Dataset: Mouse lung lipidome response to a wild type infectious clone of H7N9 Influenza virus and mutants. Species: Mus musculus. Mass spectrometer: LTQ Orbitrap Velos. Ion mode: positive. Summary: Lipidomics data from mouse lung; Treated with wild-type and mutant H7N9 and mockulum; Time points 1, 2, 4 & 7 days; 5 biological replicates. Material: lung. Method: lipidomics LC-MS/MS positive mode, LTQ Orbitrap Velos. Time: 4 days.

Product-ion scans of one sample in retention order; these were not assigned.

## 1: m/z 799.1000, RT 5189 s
mz | 184.0685 | 410.9897 | 427.3565 | 429.0923 | 467.3161 | 477.3946 | 505.4140 | 525.6290 | 547.3822 | 587.0745 | 593.5546 | 605.1392 | 615.5035 | 617.3378 | 657.7434 | 658.7769 | 668.8334 | 669.5609 | 681.7688 | 685.5864 | 710.5397 | 711.6812 | 714.3479 | 724.5936 | 737.8972 | 738.7168 | 739.6956 | 740.7618 | 741.7230 | 755.6945 | 756.6879 | 765.7778 | 767.5594 | 780.7495 | 781.7529 | 782.9640
I(rel) | 20 | 10 | 6 | 12 | 6 | 5 | 6 | 7 | 14 | 13 | 7 | 18 | 8 | 7 | 17 | 14 | 6 | 7 | 8 | 6 | 6 | 14 | 8 | 9 | 10 | 14 | 100 | 51 | 15 | 32 | 9 | 6 | 5 | 53 | 77 | 6

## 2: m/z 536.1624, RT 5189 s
mz | 147.0650 | 149.0441 | 167.0544 | 221.0832 | 223.0623 | 239.0938 | 281.0498 | 299.0603 | 302.9077 | 320.9174 | 326.9640 | 341.0164 | 344.9745 | 358.8423 | 359.0269 | 415.0345 | 417.8553 | 476.8680
I(rel) | 5 | 58 | 14 | 12 | 10 | 6 | 79 | 100 | 5 | 7 | 6 | 10 | 24 | 6 | 15 | 41 | 25 | 16

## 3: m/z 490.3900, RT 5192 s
mz | 123.0380 | 141.1040 | 153.0926 | 179.1839 | 209.0562 | 296.2288 | 330.2513 | 342.2048 | 358.2561 | 359.1785 | 360.1955 | 373.3132 | 387.2375 | 388.2741 | 391.2597 | 402.4469 | 403.3830 | 405.1975 | 416.1021 | 417.4136 | 427.2391 | 428.3927 | 430.2691 | 431.2615 | 432.4446 | 433.3053 | 435.1408 | 444.4300 | 445.3221 | 449.9510 | 454.1727 | 455.1138 | 471.3865 | 472.3628 | 473.3810 | 481.7921
I(rel) | 6 | 6 | 5 | 5 | 6 | 6 | 5 | 5 | 7 | 6 | 7 | 5 | 5 | 6 | 72 | 10 | 5 | 14 | 4 | 9 | 11 | 7 | 20 | 10 | 13 | 10 | 7 | 5 | 45 | 19 | 12 | 15 | 12 | 100 | 62 | 5

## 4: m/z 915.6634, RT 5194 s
mz | 469.3690 | 830.6458 | 855.9424 | 856.9010 | 897.0356 | 897.7786
I(rel) | 100 | 4 | 7 | 6 | 6 | 13

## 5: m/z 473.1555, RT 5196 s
mz | 103.0749 | 116.9673 | 195.0348 | 209.0762 | 237.0815 | 255.1185 | 267.1184 | 281.1365 | 296.9394 | 325.1581 | 341.1548 | 361.1523 | 417.2154
I(rel) | 15 | 17 | 100 | 5 | 40 | 6 | 9 | 6 | 11 | 4 | 7 | 7 | 12

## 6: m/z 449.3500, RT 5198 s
mz | 95.0855 | 109.1008 | 111.0804 | 111.1162 | 118.1558 | 121.1013 | 123.0799 | 134.0966 | 137.1312 | 138.1406 | 149.0223 | 150.0260 | 178.8205 | 187.8275 | 335.3964 | 361.3018 | 371.0656 | 389.2321 | 429.2743 | 431.3224 | 440.2656 | 449.3564
I(rel) | 5 | 8 | 3 | 4 | 4 | 3 | 5 | 3 | 4 | 3 | 9 | 7 | 3 | 3 | 3 | 5 | 4 | 4 | 3 | 5 | 3 | 100

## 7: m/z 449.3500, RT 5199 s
mz | 85.0903 | 86.0745 | 99.0765 | 141.0748 | 142.0971 | 143.0930 | 148.9900 | 151.0385 | 289.1134 | 290.1791 | 291.1508 | 307.2361 | 308.1899 | 309.2682 | 335.2222 | 361.3099 | 375.3470 | 389.3717 | 391.3925 | 403.4103 | 413.3762 | 431.3770 | 432.2684 | 433.1619
I(rel) | 28 | 12 | 19 | 81 | 62 | 21 | 5 | 7 | 28 | 99 | 100 | 11 | 21 | 32 | 4 | 11 | 5 | 34 | 10 | 7 | 8 | 78 | 11 | 12

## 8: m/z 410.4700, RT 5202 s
mz | 123.0513 | 164.1622 | 209.0179 | 217.0130 | 217.9749 | 237.1664 | 256.3033 | 267.1027 | 280.1847 | 297.1580 | 311.2415 | 322.2461 | 323.2557 | 325.2259 | 332.3585 | 350.2269 | 351.2024 | 352.1866 | 353.3591 | 364.3288 | 365.3836 | 368.3453 | 369.2419 | 374.3225 | 375.3266 | 392.3354 | 393.2787
I(rel) | 7 | 7 | 5 | 100 | 7 | 6 | 4 | 5 | 8 | 4 | 7 | 8 | 4 | 5 | 4 | 27 | 12 | 11 | 7 | 6 | 8 | 11 | 7 | 16 | 9 | 83 | 61

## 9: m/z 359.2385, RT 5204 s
mz | 123.1097 | 137.0223 | 165.1087 | 177.1567 | 179.1209 | 191.1995 | 195.2367 | 197.0681 | 199.0598 | 201.1646 | 211.1889 | 215.0784 | 227.1525 | 241.2562 | 247.2026 | 255.1513 | 256.2956 | 259.1995 | 263.2914 | 267.2997 | 269.1802 | 271.2737 | 285.1992 | 288.2427 | 299.2007 | 301.1552 | 303.2769 | 311.1991 | 313.3051 | 314.2682 | 315.2877 | 317.1730 | 323.3069 | 331.3581 | 341.2528 | 342.3002
I(rel) | 15 | 12 | 9 | 6 | 8 | 5 | 5 | 9 | 6 | 6 | 13 | 7 | 6 | 8 | 5 | 9 | 10 | 5 | 7 | 6 | 7 | 18 | 6 | 5 | 38 | 10 | 5 | 6 | 7 | 11 | 9 | 13 | 15 | 7 | 100 | 42

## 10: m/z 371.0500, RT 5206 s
mz | 123.0548 | 129.0395 | 147.0119 | 195.0086 | 203.0761 | 241.1820 | 255.1510 | 259.1840 | 268.2658 | 269.0840 | 283.1446 | 295.0485 | 297.1207 | 311.1272 | 313.2089 | 325.3719 | 329.0099 | 352.2393 | 353.2087 | 354.2652 | 355.0802
I(rel) | 4 | 23 | 22 | 26 | 4 | 21 | 6 | 75 | 10 | 7 | 7 | 11 | 5 | 15 | 7 | 4 | 100 | 11 | 42 | 8 | 59

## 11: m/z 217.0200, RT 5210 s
mz | 114.1007 | 115.0825 | 133.0584 | 147.0189 | 155.0215 | 157.0251 | 157.8875 | 160.1213 | 161.1747 | 173.0293 | 175.0828 | 175.9803 | 189.1401 | 199.0329 | 199.9678
I(rel) | 6 | 6 | 6 | 5 | 50 | 76 | 21 | 6 | 4 | 52 | 30 | 13 | 6 | 100 | 9

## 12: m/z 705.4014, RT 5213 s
mz | 100.1119 | 123.1148 | 137.0573 | 181.0818 | 184.0722 | 195.0963 | 239.1231 | 255.1173 | 259.0634 | 327.0768 | 330.9440 | 395.8713 | 453.2159 | 469.3267 | 579.3560 | 705.3950
I(rel) | 5 | 4 | 5 | 6 | 67 | 5 | 5 | 4 | 100 | 6 | 4 | 4 | 12 | 25 | 9 | 10

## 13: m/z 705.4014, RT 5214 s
mz | 184.0675 | 258.9904 | 469.3591 | 579.4240 | 631.5180 | 645.5091 | 686.7270 | 687.7610
I(rel) | 9 | 66 | 100 | 10 | 5 | 12 | 5 | 18

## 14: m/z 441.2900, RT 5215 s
mz | 123.0689 | 129.0117 | 181.1497 | 193.0493 | 197.0958 | 235.1585 | 237.1581 | 251.1671 | 253.0723 | 255.1442 | 259.0937 | 267.0973 | 269.1405 | 281.2315 | 283.1467 | 293.2521 | 295.2260 | 309.1221 | 311.1400 | 315.1993 | 323.2003 | 342.2646 | 353.2460 | 367.2343 | 381.2088 | 383.3341 | 384.2778 | 385.2169 | 395.3511 | 399.3878 | 405.2723 | 406.3248 | 422.4208 | 423.3399 | 424.2831 | 432.7336
I(rel) | 9 | 10 | 9 | 10 | 8 | 10 | 18 | 16 | 12 | 15 | 13 | 13 | 34 | 10 | 22 | 10 | 11 | 26 | 31 | 27 | 12 | 10 | 21 | 30 | 64 | 29 | 15 | 18 | 16 | 9 | 14 | 11 | 14 | 100 | 31 | 8

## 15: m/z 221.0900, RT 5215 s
mz | 102.9519 | 104.9675 | 116.9675 | 118.9831 | 132.9986 | 161.0297 | 179.0402 | 221.0866
I(rel) | 2 | 5 | 4 | 49 | 3 | 37 | 11 | 100

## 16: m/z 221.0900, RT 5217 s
mz | 119.0690 | 123.1235 | 135.0367 | 151.1348 | 161.1626 | 163.2090 | 165.1245 | 166.1038 | 175.2117 | 177.1560 | 178.1913 | 179.1619 | 185.1931 | 193.1349 | 203.2060 | 204.2099
I(rel) | 4 | 8 | 6 | 8 | 41 | 14 | 14 | 5 | 20 | 9 | 10 | 8 | 6 | 11 | 100 | 5

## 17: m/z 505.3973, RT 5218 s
mz | 223.0805 | 253.1154 | 277.1788 | 281.1057 | 283.1609 | 343.3095 | 367.2019 | 391.3302 | 401.2965 | 405.4473 | 411.2970 | 415.4385 | 417.2740 | 420.3809 | 423.2419 | 431.3107 | 445.3629 | 447.2999 | 449.2627 | 459.4555 | 460.3612 | 469.4917 | 475.3985 | 486.5424 | 487.4057 | 488.2673 | 497.2451
I(rel) | 6 | 5 | 4 | 7 | 4 | 6 | 4 | 12 | 4 | 5 | 6 | 9 | 23 | 5 | 4 | 10 | 22 | 18 | 5 | 10 | 11 | 6 | 5 | 8 | 100 | 29 | 13

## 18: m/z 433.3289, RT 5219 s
mz | 85.1069 | 99.0807 | 127.0485 | 141.1003 | 148.9742 | 208.9574 | 210.9672 | 275.0883 | 289.0927 | 293.1562 | 307.2006 | 318.9861 | 320.9477 | 322.9244 | 345.2243 | 373.2147 | 415.3643 | 416.3996
I(rel) | 31 | 15 | 59 | 59 | 23 | 6 | 7 | 100 | 93 | 30 | 29 | 9 | 60 | 41 | 5 | 5 | 26 | 10

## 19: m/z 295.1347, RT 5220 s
mz | 123.1240 | 149.1568 | 177.1612 | 179.1203 | 183.0906 | 207.0693 | 221.1721 | 235.1010 | 237.0395 | 237.9131 | 249.1747 | 253.0993 | 259.1778 | 277.2057 | 278.1062
I(rel) | 9 | 6 | 5 | 5 | 4 | 11 | 7 | 15 | 100 | 11 | 9 | 7 | 9 | 92 | 8

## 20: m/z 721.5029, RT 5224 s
mz | 123.0404 | 184.0722 | 185.0762
I(rel) | 6 | 100 | 13

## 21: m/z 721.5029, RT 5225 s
mz | 184.0618 | 185.0315 | 271.0630 | 309.0695 | 311.2431 | 353.3114 | 365.3517 | 387.1745 | 419.2512 | 423.3111 | 463.3475 | 485.5139 | 489.4549 | 491.3070 | 505.3875 | 517.5524 | 519.7683 | 531.3246 | 533.4493 | 547.4641 | 578.4398 | 589.5074 | 591.4882 | 597.5828 | 603.5695 | 623.4380 | 629.4674 | 633.5894 | 647.4583 | 661.4916 | 663.3656 | 664.3503 | 685.6432 | 702.6920 | 703.6819 | 704.5762
I(rel) | 70 | 11 | 11 | 12 | 11 | 9 | 15 | 16 | 11 | 10 | 9 | 18 | 9 | 9 | 10 | 11 | 10 | 9 | 10 | 9 | 9 | 20 | 22 | 19 | 12 | 22 | 14 | 14 | 23 | 77 | 23 | 9 | 16 | 17 | 100 | 23

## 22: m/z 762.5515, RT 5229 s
mz | 184.0396 | 577.6615 | 607.4348 | 663.4818 | 664.2783 | 744.7417
I(rel) | 38 | 7 | 9 | 100 | 5 | 9

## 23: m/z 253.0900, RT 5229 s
mz | 100.1116 | 108.9260 | 109.1007 | 116.9674 | 123.1160 | 126.9365 | 132.9622 | 149.1316 | 150.9726 | 168.9831 | 179.0668 | 195.0345 | 195.0989 | 211.0295 | 235.1654
I(rel) | 8 | 94 | 5 | 11 | 4 | 15 | 27 | 4 | 6 | 100 | 8 | 5 | 6 | 21 | 4

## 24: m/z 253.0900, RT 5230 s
mz | 59.0886 | 123.0004 | 169.0166 | 193.0485 | 195.0111 | 197.0836 | 207.1951 | 210.9644 | 217.1921 | 235.1411
I(rel) | 5 | 5 | 10 | 15 | 19 | 5 | 7 | 100 | 12 | 47

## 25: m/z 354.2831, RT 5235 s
mz | 103.0461 | 175.0446 | 336.3721 | 337.1992
I(rel) | 100 | 71 | 8 | 31

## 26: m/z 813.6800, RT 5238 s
mz | 184.0043 | 628.5735 | 673.6067 | 753.6782 | 754.6378 | 755.5972 | 794.9471 | 795.7585 | 796.7468
I(rel) | 100 | 28 | 4 | 8 | 5 | 6 | 5 | 31 | 6

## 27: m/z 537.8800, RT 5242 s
mz | 281.0376 | 282.0387 | 283.0128 | 419.7717 | 477.2482 | 477.9692 | 478.9834 | 504.0730 | 505.1317 | 520.2744 | 521.1558
I(rel) | 16 | 11 | 12 | 18 | 8 | 12 | 27 | 18 | 33 | 61 | 100

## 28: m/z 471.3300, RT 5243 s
mz | 137.0521 | 209.1207 | 211.1375 | 237.1290 | 239.2418 | 253.1435 | 267.2200 | 270.2169 | 271.2289 | 281.1375 | 283.1866 | 285.0726 | 297.1661 | 309.2368 | 311.2396 | 323.2747 | 325.1592 | 329.1866 | 330.1867 | 331.2065 | 339.1824 | 341.2432 | 353.2664 | 367.3684 | 383.2336 | 386.2712 | 393.0701 | 397.2483 | 411.2937 | 412.1636 | 413.2018 | 426.2821 | 439.3083 | 453.3479 | 454.3618 | 463.0173
I(rel) | 12 | 21 | 10 | 12 | 13 | 16 | 11 | 28 | 54 | 15 | 31 | 13 | 20 | 17 | 10 | 28 | 14 | 10 | 30 | 13 | 25 | 34 | 11 | 10 | 20 | 11 | 11 | 30 | 52 | 10 | 44 | 10 | 11 | 100 | 17 | 13

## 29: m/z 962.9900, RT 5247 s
mz | 311.3043 | 469.4435 | 491.4322 | 521.3299 | 602.0130 | 613.4562 | 629.0388 | 661.6814 | 673.7621 | 698.0961 | 730.8120 | 758.5553 | 769.2545 | 776.9623 | 810.7736 | 817.0194 | 824.3293 | 827.9268 | 833.7695 | 847.0132 | 856.9543 | 865.1604 | 872.7046 | 875.6837 | 877.8497 | 878.6979 | 886.7346 | 888.6832 | 902.6685 | 904.7211 | 916.6912 | 922.1383 | 927.9867 | 945.0701 | 946.0095 | 946.7532
I(rel) | 12 | 7 | 7 | 8 | 7 | 10 | 9 | 10 | 10 | 9 | 8 | 9 | 13 | 12 | 8 | 7 | 7 | 7 | 7 | 8 | 7 | 9 | 8 | 9 | 10 | 14 | 9 | 10 | 46 | 56 | 16 | 8 | 18 | 67 | 100 | 14

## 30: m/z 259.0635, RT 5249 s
mz | 114.9105 | 131.1197 | 136.9706 | 143.1004 | 145.1155 | 147.0597 | 149.0938 | 153.1192 | 156.9728 | 159.0271 | 163.0452 | 163.9992 | 165.1507 | 171.2210 | 173.0544 | 177.0942 | 182.0901 | 193.1987 | 197.0893 | 198.1784 | 199.1711 | 201.2589 | 203.1438 | 213.2332 | 215.1231 | 216.1541 | 217.0443 | 223.1112 | 229.2243 | 231.2859 | 241.2243 | 242.1452
I(rel) | 4 | 6 | 8 | 5 | 6 | 25 | 10 | 5 | 26 | 12 | 11 | 7 | 10 | 12 | 15 | 16 | 7 | 9 | 6 | 10 | 44 | 31 | 22 | 6 | 12 | 11 | 94 | 16 | 5 | 13 | 100 | 43

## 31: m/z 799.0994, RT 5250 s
mz | 184.0571 | 429.2022 | 437.3633 | 465.3394 | 523.4829 | 525.4937 | 535.3393 | 553.5023 | 587.4264 | 593.3771 | 599.6265 | 605.2534 | 611.5170 | 613.6478 | 625.4418 | 651.5291 | 653.5323 | 657.7277 | 658.8212 | 710.8938 | 711.8146 | 724.6312 | 725.6139 | 735.9934 | 737.8223 | 738.6545 | 739.6406 | 740.6299 | 741.8651 | 753.7498 | 755.5806 | 756.6311 | 763.7708 | 770.4573 | 780.7799 | 781.7687
I(rel) | 17 | 7 | 5 | 6 | 9 | 9 | 6 | 8 | 8 | 8 | 6 | 10 | 5 | 6 | 5 | 6 | 6 | 16 | 5 | 10 | 14 | 7 | 10 | 7 | 10 | 22 | 100 | 50 | 11 | 7 | 34 | 13 | 16 | 5 | 43 | 67

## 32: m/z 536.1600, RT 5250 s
mz | 149.0440 | 167.0545 | 221.0826 | 223.0620 | 239.0931 | 281.0496 | 299.0600 | 320.9173 | 341.0157 | 344.9743 | 359.0267 | 415.0342 | 417.8545 | 476.8676 | 503.1042
I(rel) | 45 | 10 | 10 | 10 | 5 | 77 | 100 | 4 | 11 | 12 | 13 | 63 | 16 | 36 | 9

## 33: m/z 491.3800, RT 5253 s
mz | 249.2890 | 255.1308 | 297.1937 | 329.1899 | 361.2213 | 387.0772 | 391.4165 | 392.2740 | 403.2513 | 417.3507 | 429.4189 | 431.2870 | 433.2542 | 435.3214 | 445.4753 | 446.4410 | 447.4862 | 449.7979 | 455.2534 | 473.3002 | 474.2257 | 482.9858
I(rel) | 5 | 5 | 4 | 8 | 6 | 4 | 6 | 13 | 19 | 9 | 10 | 38 | 20 | 14 | 6 | 10 | 5 | 14 | 11 | 100 | 15 | 9

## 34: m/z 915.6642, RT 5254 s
mz | 469.3881 | 855.7950 | 857.6484 | 896.9771 | 897.9469
I(rel) | 100 | 8 | 6 | 5 | 11

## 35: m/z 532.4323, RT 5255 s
mz | 402.2959 | 415.2452 | 431.4017 | 432.8785 | 433.5036 | 444.3784 | 447.3688 | 472.3858 | 473.5616 | 474.3532 | 475.3633 | 486.3610 | 487.3177 | 488.4418 | 496.4427 | 497.3188 | 513.5924 | 514.4441 | 515.3900 | 516.3011
I(rel) | 6 | 5 | 4 | 6 | 17 | 6 | 8 | 22 | 7 | 10 | 8 | 5 | 7 | 6 | 5 | 7 | 7 | 49 | 100 | 6

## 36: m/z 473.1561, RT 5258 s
mz | 103.0747 | 116.9675 | 123.0409 | 195.0346 | 195.0972 | 197.0763 | 209.0768 | 211.0943 | 237.0817 | 255.1190 | 267.1189 | 281.1337 | 296.9409 | 341.1539 | 361.1545 | 417.2147
I(rel) | 9 | 16 | 8 | 100 | 5 | 4 | 6 | 4 | 35 | 7 | 10 | 4 | 12 | 5 | 7 | 12

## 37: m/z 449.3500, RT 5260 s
mz | 97.9123 | 99.0674 | 100.1111 | 101.9263 | 109.1006 | 123.1169 | 137.1324 | 149.0222 | 150.0257 | 162.7947 | 195.9845 | 231.1631 | 235.1260 | 242.2514 | 252.9826 | 269.9726 | 356.2218 | 373.8033 | 389.2505 | 431.3125 | 449.3565
I(rel) | 3 | 3 | 5 | 3 | 6 | 7 | 3 | 10 | 8 | 3 | 3 | 3 | 3 | 3 | 3 | 4 | 3 | 3 | 5 | 5 | 100

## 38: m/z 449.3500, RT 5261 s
mz | 85.0899 | 100.0712 | 141.0127 | 142.0282 | 143.0871 | 148.9860 | 149.9995 | 151.0261 | 277.1747 | 289.0648 | 290.1270 | 291.1153 | 305.2134 | 307.1144 | 308.1742 | 309.1217 | 319.2092 | 321.3927 | 333.2880 | 335.1846 | 347.4139 | 361.2179 | 375.3088 | 389.2739 | 391.2866 | 392.7068 | 403.3612 | 405.3061 | 413.3004 | 431.3143 | 432.2735 | 433.1762
I(rel) | 27 | 12 | 88 | 74 | 21 | 7 | 8 | 4 | 6 | 40 | 100 | 97 | 5 | 13 | 31 | 38 | 5 | 4 | 9 | 9 | 5 | 11 | 5 | 32 | 15 | 5 | 6 | 4 | 8 | 100 | 14 | 10

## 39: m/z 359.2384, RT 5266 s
mz | 100.1252 | 101.1157 | 123.0745 | 125.1362 | 126.0664 | 137.0386 | 153.1266 | 177.0844 | 181.0757 | 197.0463 | 211.1254 | 219.1482 | 229.0609 | 233.2310 | 245.2205 | 255.1890 | 261.2441 | 269.1929 | 271.1251 | 273.2617 | 274.2374 | 277.3049 | 283.3071 | 285.2385 | 286.1874 | 295.2397 | 299.0886 | 301.1085 | 312.9372 | 314.3222 | 315.1884 | 316.6736 | 317.3099 | 324.2086 | 341.2565 | 342.2681
I(rel) | 8 | 5 | 16 | 5 | 5 | 8 | 5 | 10 | 10 | 8 | 26 | 6 | 8 | 13 | 6 | 7 | 7 | 5 | 38 | 7 | 5 | 5 | 12 | 19 | 6 | 8 | 32 | 9 | 10 | 8 | 9 | 8 | 15 | 5 | 100 | 63

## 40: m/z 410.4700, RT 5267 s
mz | 97.0912 | 123.1369 | 164.0481 | 216.9615 | 222.1523 | 223.1923 | 297.1555 | 308.1988 | 323.3179 | 325.0463 | 336.2375 | 350.2923 | 351.1461 | 352.2089 | 353.2907 | 364.3429 | 365.3250 | 366.2979 | 369.2443 | 374.3067 | 375.3379 | 392.3600 | 393.2390
I(rel) | 5 | 5 | 5 | 100 | 7 | 5 | 4 | 5 | 8 | 10 | 6 | 21 | 12 | 14 | 6 | 8 | 6 | 7 | 6 | 7 | 7 | 88 | 53
